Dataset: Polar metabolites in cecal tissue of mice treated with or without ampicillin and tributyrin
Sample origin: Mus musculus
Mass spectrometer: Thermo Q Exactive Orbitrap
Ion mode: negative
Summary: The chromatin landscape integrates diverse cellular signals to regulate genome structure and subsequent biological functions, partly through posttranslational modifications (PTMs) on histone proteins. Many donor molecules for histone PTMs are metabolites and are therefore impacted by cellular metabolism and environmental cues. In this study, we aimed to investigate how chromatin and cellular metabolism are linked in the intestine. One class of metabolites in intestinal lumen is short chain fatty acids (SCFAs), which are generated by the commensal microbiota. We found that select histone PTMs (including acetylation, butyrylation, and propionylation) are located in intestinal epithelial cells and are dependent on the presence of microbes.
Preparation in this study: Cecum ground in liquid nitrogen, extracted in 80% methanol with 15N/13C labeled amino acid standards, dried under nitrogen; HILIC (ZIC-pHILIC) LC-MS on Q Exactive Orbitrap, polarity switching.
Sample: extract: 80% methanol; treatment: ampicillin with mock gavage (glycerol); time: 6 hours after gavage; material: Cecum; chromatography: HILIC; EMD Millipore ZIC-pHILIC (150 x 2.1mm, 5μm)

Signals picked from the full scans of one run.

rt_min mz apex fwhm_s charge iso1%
13.47 292.016 4.0e4 13 - -
13.47 214.478 3.8e4 10 - -
13.47 355.052 3.7e4 11 - -
13.47 202.012 3.7e4 8 - -
13.47 474.183 3.7e5 11 1 20
13.47 484.142 4.6e4 11 - -
13.47 563.141 4.1e4 17 1 30
13.50 177.040 2.4e5 15 - -
13.50 383.083 1.4e5 15 - -
13.50 123.902 1.2e5 19 - -
13.50 218.030 4.6e4 25 - -
13.50 156.067 3.7e4 171 - -
13.50 295.102 3.6e4 10 - -
13.50 519.157 3.9e4 13 1 19
13.53 163.073 3.5e5 21 - -
13.53 231.931 1.6e5 8 - -
13.53 73.003 1.5e5 17 - -
13.53 327.057 9.6e4 17 - -
13.53 262.074 6.2e4 15 - -
13.53 355.124 5.9e4 12 - -
13.53 78.959 4.9e4 6 - -
13.53 155.059 3.5e4 19 - -
13.54 547.188 2.2e5 12 1 24
13.54 510.194 2.1e5 12 1 23
13.54 547.154 3.3e4 15 - -
13.56 401.130 2.6e5 13 1 14
13.56 270.946 2.3e5 21 - -
13.56 107.036 2.0e5 8 - -
13.56 181.029 1.4e5 19 - -
13.56 140.919 1.0e5 19 - -
13.56 132.057 8.4e4 12 - -
13.56 145.052 7.8e4 8 - -
13.56 110.036 7.2e4 21 - -
13.56 92.025 5.5e4 13 - -
13.56 136.052 5.0e4 27 - -
13.56 134.036 4.5e4 13 - -
13.56 121.052 4.4e4 6 - -
13.56 90.010 4.2e4 10 - -
13.56 124.052 3.3e4 12 - -
13.57 491.162 1.7e5 13 1 18
13.59 211.001 3.2e5 15 1 7
13.59 149.045 2.7e5 21 - -
13.59 142.917 1.2e5 19 - -
13.59 222.049 6.7e4 13 - -
13.59 144.078 3.6e4 15 - -
13.59 130.041 3.6e4 12 - -
13.59 82.030 3.3e4 12 - -
13.60 601.176 7.9e4 12 1 21
13.60 536.129 4.8e4 15 1 21
13.60 535.189 3.7e4 15 1 25
13.60 567.133 3.6e4 12 1 20
13.63 279.053 3.4e5 12 1 11
13.63 391.101 2.0e5 15 1 18
13.63 278.056 8.2e4 12 - -
13.63 335.079 6.4e4 12 - -
13.63 327.094 4.4e4 8 - -
13.63 499.148 1.4e5 13 1 20
13.63 543.174 3.9e4 15 1 23
13.63 513.076 3.5e4 10 - -
13.66 272.944 2.0e5 21 - -
13.66 192.988 3.5e4 13 - -
13.69 323.079 1.1e5 15 - -
13.69 172.061 9.6e4 12 - -
13.69 212.021 7.3e4 15 - -
13.69 239.003 7.0e4 19 - -
13.69 359.084 6.0e4 12 - -
13.69 189.088 3.3e4 13 - -
13.70 587.160 6.1e4 12 1 20
13.72 108.013 1.7e5 17 - -
13.72 347.103 1.5e5 13 - -
13.72 216.780 1.4e5 10 - -
13.72 303.058 1.4e5 13 1 14
13.72 214.783 1.3e5 12 - -
13.72 102.957 9.4e4 19 - -
13.72 173.082 7.7e4 15 - -
13.72 218.778 7.2e4 12 - -
13.72 212.786 7.0e4 13 - -
13.72 364.049 4.5e4 12 - -
13.72 104.954 4.0e4 17 - -
13.73 477.146 4.6e4 13 1 20
13.75 224.980 7.0e4 10 - -
13.75 246.947 6.2e4 10 - -
13.75 248.945 5.1e4 12 - -
13.75 175.828 5.1e4 11 - -
13.75 202.997 4.3e4 13 - -
13.75 148.950 4.2e4 19 - -
13.75 96.922 3.8e4 10 - -
13.79 92.928 2.9e5 12 - -
13.79 94.925 2.1e5 12 - -
13.79 359.048 1.9e5 15 - -
13.79 176.826 1.6e5 13 - -
13.79 174.041 1.1e5 27 - -
13.79 347.085 1.1e5 11 - -
13.79 108.902 9.6e4 13 - -
13.79 333.069 5.3e4 10 - -
13.79 110.899 5.1e4 12 - -
13.79 246.057 4.8e4 15 - -
13.79 275.054 3.6e4 13 - -
13.79 178.978 3.5e4 48 - -
13.79 509.138 8.9e4 11 1 19
